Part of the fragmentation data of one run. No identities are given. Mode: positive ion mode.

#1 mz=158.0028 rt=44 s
106.9920 / 100
125.0027 / 92
97.0076 / 39
113.9638 / 31
78.9971 / 21
128.9509 / 21
55.9348 / 13
135.9456 / 10
90.9766 / 7
72.9374 / 6
146.9615 / 6
131.9746 / 6
90.9476 / 6
88.9684 / 4
111.9683 / 3
144.9977 / 3

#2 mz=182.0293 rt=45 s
113.9638 / 100
159.0131 / 64
141.9588 / 23
131.9745 / 19
159.9692 / 12
72.9374 / 12
130.9821 / 11
116.9663 / 8
144.9978 / 7
156.9974 / 5
90.9477 / 5
160.0124 / 4
97.9688 / 4
56.9427 / 3

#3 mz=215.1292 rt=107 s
215.1292 / 100
80.9480 / 15
90.9767 / 4
192.9783 / 2
143.8309 / 2

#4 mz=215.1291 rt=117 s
215.1291 / 100
80.9479 / 23
90.9766 / 8
193.9479 / 3
78.0742 / 2
171.0039 / 2
64.9503 / 2
174.9769 / 2
120.8989 / 2
55.9406 / 2
52.0342 / 2

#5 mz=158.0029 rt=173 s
106.9920 / 100
125.0027 / 87
128.9509 / 77
55.9348 / 51
97.0076 / 38
135.9457 / 32
146.9615 / 22
78.9972 / 21
113.9638 / 17
107.9504 / 15
88.9684 / 14
90.9476 / 13
72.9373 / 12
90.9766 / 12
153.9560 / 8
125.9612 / 8
70.9581 / 6
72.0810 / 6
131.9746 / 4
89.9399 / 4
73.9452 / 4
117.9349 / 4
114.9715 / 3
98.0964 / 3
97.0648 / 3

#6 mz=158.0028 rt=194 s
106.9920 / 100
125.0027 / 85
128.9509 / 63
97.0076 / 41
55.9348 / 39
135.9456 / 27
78.9972 / 19
90.9766 / 18
113.9638 / 16
146.9614 / 15
88.9684 / 14
72.9373 / 12
107.9505 / 11
90.9476 / 10
153.9560 / 8
131.9744 / 6
72.0810 / 6
70.9581 / 5
125.9613 / 5
98.0966 / 4
97.0649 / 4
89.9401 / 4
73.9453 / 3

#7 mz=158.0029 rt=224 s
106.9920 / 100
125.0028 / 84
128.9510 / 46
97.0076 / 36
90.9766 / 35
55.9348 / 26
135.9457 / 23
78.9971 / 21
146.9615 / 12
107.9504 / 10
90.9477 / 9
72.0810 / 9
113.9639 / 8
72.9373 / 8
88.9685 / 8
153.9560 / 7
98.0965 / 4
70.9582 / 4
125.9612 / 4
131.9746 / 4
73.9452 / 4

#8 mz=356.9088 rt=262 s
90.9766 / 100
220.9348 / 57
288.9216 / 22
213.8082 / 6
150.0858 / 6
307.7509 / 6
159.1337 / 5
249.9197 / 5
160.0035 / 5
113.0267 / 5
275.1568 / 5
64.9776 / 4
60.9156 / 4

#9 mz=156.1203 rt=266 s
105.0731 / 100
106.9920 / 40
125.0027 / 31
133.1046 / 25
87.0625 / 17
97.0077 / 15
78.9972 / 9
93.0367 / 8
77.0419 / 7
115.0940 / 7
106.0726 / 6
113.1074 / 6
106.0765 / 5
59.0316 / 4
95.0855 / 4
109.1014 / 3
75.0263 / 3
97.0649 / 3

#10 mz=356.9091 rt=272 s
90.9766 / 100
220.9344 / 75
288.9218 / 23
220.9449 / 10
178.8471 / 7
177.0905 / 6
64.9778 / 6
105.9958 / 6

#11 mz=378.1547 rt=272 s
216.1019 / 100
338.0996 / 36
217.1058 / 14
339.1027 / 9
90.9767 / 8
218.1172 / 6
106.9506 / 5
251.9541 / 4
116.1186 / 4
359.8815 / 4
323.1230 / 4
282.0867 / 4
376.3804 / 4
74.9608 / 3

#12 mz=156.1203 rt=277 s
105.0731 / 100
133.1046 / 24
106.9920 / 24
125.0028 / 21
87.0625 / 13
77.0419 / 9
97.0076 / 9
115.0940 / 8
93.0366 / 6
106.0728 / 5
75.0263 / 5
78.9972 / 5
106.0766 / 4
113.1074 / 4
121.0683 / 3
95.0857 / 3

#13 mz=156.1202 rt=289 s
105.0731 / 100
133.1046 / 32
87.0625 / 16
106.9919 / 14
125.0027 / 12
115.0939 / 10
77.0419 / 9
93.0366 / 7
106.0727 / 6
97.0076 / 5
106.0764 / 5
75.0263 / 4
113.1073 / 4
59.0315 / 4

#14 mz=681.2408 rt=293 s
352.1156 / 100
353.1190 / 15
334.1053 / 11
90.9765 / 9
216.9227 / 8
570.8016 / 6
442.8587 / 6
609.3231 / 6
191.8506 / 5
88.9158 / 5
50.9788 / 4

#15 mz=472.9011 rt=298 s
64.9777 / 100
200.9527 / 75
90.9765 / 12
271.2485 / 6
378.2532 / 5
166.9063 / 5
59.0612 / 5
62.0823 / 4
148.0242 / 4
132.8648 / 4
86.0231 / 4
74.9697 / 4
55.9099 / 3

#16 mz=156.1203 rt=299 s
105.0731 / 100
133.1046 / 27
87.0625 / 14
77.0419 / 9
115.0939 / 7
125.0028 / 6
106.9921 / 6
93.0367 / 5
106.0764 / 4
106.0727 / 4
59.0316 / 4
75.0263 / 4
121.0682 / 3

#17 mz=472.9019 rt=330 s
64.9777 / 100
200.9527 / 86
90.9766 / 10
226.9509 / 5
82.9452 / 4
441.2906 / 4
142.9188 / 4
72.0209 / 3

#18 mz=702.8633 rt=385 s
226.9515 / 100
158.9640 / 56
90.9766 / 55
362.9272 / 7
227.9553 / 6
288.7768 / 6
466.7160 / 5
152.9097 / 5
108.1398 / 5
108.0816 / 4
75.9605 / 4

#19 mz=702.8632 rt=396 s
226.9515 / 100
90.9766 / 66
158.9641 / 60
362.9267 / 9
373.1644 / 7
574.3026 / 7
625.9483 / 7
519.7049 / 6
200.7972 / 5
64.9777 / 4

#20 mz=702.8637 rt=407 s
226.9515 / 100
158.9640 / 55
90.9766 / 50
362.9266 / 11
294.9398 / 5
474.0704 / 5
420.1564 / 4
312.1245 / 4
497.7255 / 4
409.0319 / 4
227.9544 / 4
86.0880 / 4
174.9713 / 4
159.9680 / 3
349.9014 / 3
270.1378 / 3
289.8857 / 3
100.8904 / 3
91.8868 / 3
225.7587 / 3

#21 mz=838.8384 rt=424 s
226.9515 / 100
158.9640 / 52
90.9766 / 40
362.9257 / 9
609.2527 / 7
579.7747 / 7
91.8871 / 6
590.7586 / 6
748.3381 / 6
720.4111 / 6
655.9633 / 6
748.2656 / 6
137.9786 / 5
88.0727 / 5
471.4726 / 5
114.9235 / 5
91.8901 / 5
178.8275 / 5
73.9930 / 4
54.9426 / 4

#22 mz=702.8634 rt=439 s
226.9515 / 100
158.9640 / 48
90.9766 / 46
362.9260 / 11
227.9549 / 4

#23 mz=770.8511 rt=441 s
226.9515 / 100
158.9641 / 71
90.9766 / 53
362.9266 / 10
516.0406 / 6
553.6683 / 5
388.1516 / 5
226.2415 / 5
132.9284 / 5
192.1019 / 5
84.9465 / 4

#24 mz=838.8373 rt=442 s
226.9514 / 100
158.9641 / 54
90.9766 / 40
362.9264 / 11
430.9142 / 8
789.2679 / 4
91.9808 / 4
107.9047 / 4
52.0191 / 4
84.9180 / 4
74.0186 / 3
100.8956 / 3

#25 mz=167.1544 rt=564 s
84.9598 / 100
167.1543 / 33
102.9703 / 16
89.0597 / 11
125.9864 / 5
143.9972 / 4
151.0967 / 4
128.0193 / 4
146.0299 / 3
143.9671 / 3

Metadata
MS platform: Q Exactive
Study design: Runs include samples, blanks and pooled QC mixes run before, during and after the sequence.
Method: middle of sequence
Run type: pooled QC
Study: Laboratory UC Berkeley Metabolomics
MassIVE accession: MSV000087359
